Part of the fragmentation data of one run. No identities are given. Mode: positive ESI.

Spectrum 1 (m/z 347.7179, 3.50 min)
m/z 110.0703/496 | 120.0837/535 | 132.1006/348 | 143.1172/238 | 209.0961/227 | 223.1566/700 | 233.1452/269 | 251.1520/999 | 252.1576/227 | 344.1720/250

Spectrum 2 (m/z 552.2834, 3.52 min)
m/z 110.0723/285 | 129.1027/237 | 132.1046/220 | 170.0612/202 | 186.1229/207 | 223.1570/624 | 251.1521/999 | 252.1568/193 | 549.2964/375 | 552.2886/834

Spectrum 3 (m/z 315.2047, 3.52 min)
m/z 120.0798/841 | 129.1032/999 | 132.1013/488 | 140.0812/506 | 197.1671/461 | 228.1724/411 | 253.1671/949 | 270.1931/949 | 296.9382/411 | 313.2395/443

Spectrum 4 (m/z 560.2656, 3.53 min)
m/z 157.0650/600 | 215.1430/674 | 217.0869/556 | 223.1549/517 | 229.1505/999 | 244.1380/696 | 402.2459/517 | 427.0532/701 | 525.2783/707 | 560.2711/831

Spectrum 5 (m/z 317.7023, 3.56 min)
m/z 91.0556/225 | 110.0696/170 | 120.0798/562 | 129.1023/999 | 130.1083/163 | 132.1031/313 | 164.0780/123 | 180.9570/125 | 310.1575/127 | 314.1523/147

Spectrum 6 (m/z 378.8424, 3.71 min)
m/z 120.0816/999 | 136.0780/692 | 217.1526/390 | 274.8943/666 | 305.1854/500 | 320.0966/390 | 330.9257/432 | 349.1282/603 | 371.6569/432 | 378.8469/671

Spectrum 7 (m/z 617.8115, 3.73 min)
m/z 243.1349/999 | 338.2060/316 | 343.1648/264 | 356.2183/356 | 357.2228/227 | 374.2297/558 | 375.2327/223 | 467.2594/473 | 485.2668/454 | 486.2597/199

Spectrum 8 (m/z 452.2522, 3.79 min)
m/z 120.0822/999 | 132.0816/840 | 166.0878/884 | 183.0835/645 | 308.3458/672 | 370.8729/893 | 385.1817/875 | 388.9030/760 | 410.2323/663 | 449.1754/716

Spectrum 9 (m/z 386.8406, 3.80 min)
m/z 110.0703/191 | 120.0835/201 | 129.1001/185 | 136.0766/782 | 159.0893/262 | 198.0596/232 | 223.1091/999 | 293.1181/363 | 340.1153/213 | 372.1342/246

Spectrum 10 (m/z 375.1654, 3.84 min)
m/z 110.0697/301 | 250.1073/343 | 316.1371/405 | 329.1607/371 | 330.9231/340 | 335.1583/609 | 344.1609/999 | 344.6654/748 | 353.1485/410 | 366.1615/290

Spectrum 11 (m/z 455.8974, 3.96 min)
m/z 120.0802/337 | 136.0742/383 | 217.0845/999 | 245.0742/410 | 299.0910/531 | 349.1341/430 | 384.3441/352 | 388.2047/333 | 390.2246/418 | 391.1580/445

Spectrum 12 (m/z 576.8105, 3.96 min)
m/z 120.0802/757 | 219.1509/999 | 231.1765/416 | 247.1451/666 | 316.1703/319 | 361.1894/373 | 400.2168/391 | 476.2079/282 | 564.3225/413 | 576.8104/521

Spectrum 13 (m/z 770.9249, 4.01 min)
m/z 158.9688/863 | 231.1748/974 | 335.6782/900 | 361.1958/913 | 464.6985/999 | 469.1883/839 | 541.3687/925 | 552.2914/913 | 557.6972/839 | 674.6942/839

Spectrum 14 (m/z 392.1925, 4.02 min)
m/z 104.0450/482 | 130.0606/452 | 302.8904/840 | 313.1522/688 | 313.2155/729 | 331.9112/505 | 335.6509/999 | 341.0376/470 | 373.9048/470 | 380.2504/470

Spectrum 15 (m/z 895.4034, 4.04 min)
m/z 612.7309/284 | 687.2467/369 | 722.8935/336 | 725.8234/360 | 744.8087/464 | 801.8988/398 | 881.3513/336 | 885.1781/327 | 892.4549/341 | 895.4103/999

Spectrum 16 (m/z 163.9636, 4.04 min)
m/z 97.9579/480 | 106.9630/733 | 115.9699/440 | 122.0208/496 | 124.9732/999 | 133.9775/611 | 134.9419/484 | 140.0283/369 | 142.9862/488 | 143.9897/309

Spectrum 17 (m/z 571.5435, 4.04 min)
m/z 120.0854/682 | 279.1765/616 | 315.1098/624 | 437.8341/616 | 449.9308/666 | 457.8127/999 | 476.3369/682 | 505.0693/641 | 529.7808/608 | 562.3457/708

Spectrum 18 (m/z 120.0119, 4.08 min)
m/z 100.9522/787 | 103.0506/212 | 106.0624/939 | 107.0752/848 | 116.9344/999

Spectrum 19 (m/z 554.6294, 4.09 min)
m/z 181.1069/838 | 203.0894/999 | 230.0759/999 | 277.1159/838 | 302.1481/677 | 310.9092/652 | 465.2951/669 | 467.2074/635 | 525.8896/652 | 537.5967/728

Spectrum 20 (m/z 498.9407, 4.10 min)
m/z 99.0436/821 | 110.0759/916 | 120.0820/904 | 175.0703/880 | 188.1033/809 | 206.1053/880 | 287.1434/868 | 446.1562/821 | 468.5505/999 | 475.1953/940

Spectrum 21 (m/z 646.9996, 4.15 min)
m/z 120.0650/473 | 120.0806/357 | 121.0877/333 | 267.1287/425 | 268.1673/396 | 355.1843/381 | 430.3373/372 | 544.3828/391 | 583.7551/444 | 644.0045/999

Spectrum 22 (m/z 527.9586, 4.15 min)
m/z 120.0842/999 | 166.0927/838 | 177.0932/569 | 189.1106/577 | 272.1768/745 | 341.8936/553 | 414.3582/592 | 420.7961/577 | 444.6903/669 | 478.6864/561

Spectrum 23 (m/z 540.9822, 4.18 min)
m/z 124.0844/336 | 131.0749/496 | 166.0904/707 | 221.1387/396 | 428.8456/376 | 442.4975/539 | 451.4886/448 | 454.4209/623 | 498.5033/999 | 508.0081/448

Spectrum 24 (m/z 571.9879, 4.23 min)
m/z 133.0849/500 | 145.0978/466 | 201.1235/719 | 217.0910/806 | 232.1320/513 | 417.8496/999 | 439.9564/473 | 493.7858/539 | 509.7212/466 | 570.2953/500

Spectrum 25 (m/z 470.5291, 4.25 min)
m/z 103.0445/763 | 120.0854/999 | 129.0709/819 | 209.1278/853 | 302.1704/752 | 352.8327/763 | 358.9035/999 | 366.8954/842 | 390.8943/965 | 398.0697/775

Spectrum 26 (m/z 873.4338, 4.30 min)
m/z 127.0370/761 | 185.1684/774 | 310.1833/737 | 539.7816/849 | 567.2932/761 | 661.3615/824 | 679.1317/799 | 741.4883/749 | 828.0386/924 | 871.9232/999

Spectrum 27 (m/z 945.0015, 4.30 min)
m/z 122.0554/777 | 166.0904/999 | 168.0712/805 | 236.1535/833 | 344.1503/736 | 487.2666/749 | 530.2848/763 | 614.3232/944 | 781.6605/763 | 945.0011/944

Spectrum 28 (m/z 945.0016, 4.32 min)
m/z 171.1192/808 | 328.2412/737 | 555.8517/999 | 589.1096/749 | 660.8242/701 | 735.5607/737 | 765.3819/963 | 771.2128/749 | 863.3469/856 | 944.9986/820

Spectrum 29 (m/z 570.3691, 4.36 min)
m/z 215.1399/999 | 233.1651/398 | 243.1417/226 | 261.1621/405 | 435.8459/254 | 440.2840/222 | 461.1958/251 | 498.3159/236 | 514.7494/226 | 556.7811/226

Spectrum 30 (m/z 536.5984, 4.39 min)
m/z 116.0709/593 | 120.0808/999 | 125.0751/640 | 150.0588/546 | 166.0892/687 | 262.1590/609 | 413.1397/765 | 453.8296/632 | 518.5629/554 | 534.2335/562

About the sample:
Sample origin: Homo sapiens
MS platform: maXis
Preparation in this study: Mucus samples analysed by UPLC-MS/MS on a maXis QTOF instrument.
Material: lung mucus (sputum)
Data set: CF sinusitis samples
MassIVE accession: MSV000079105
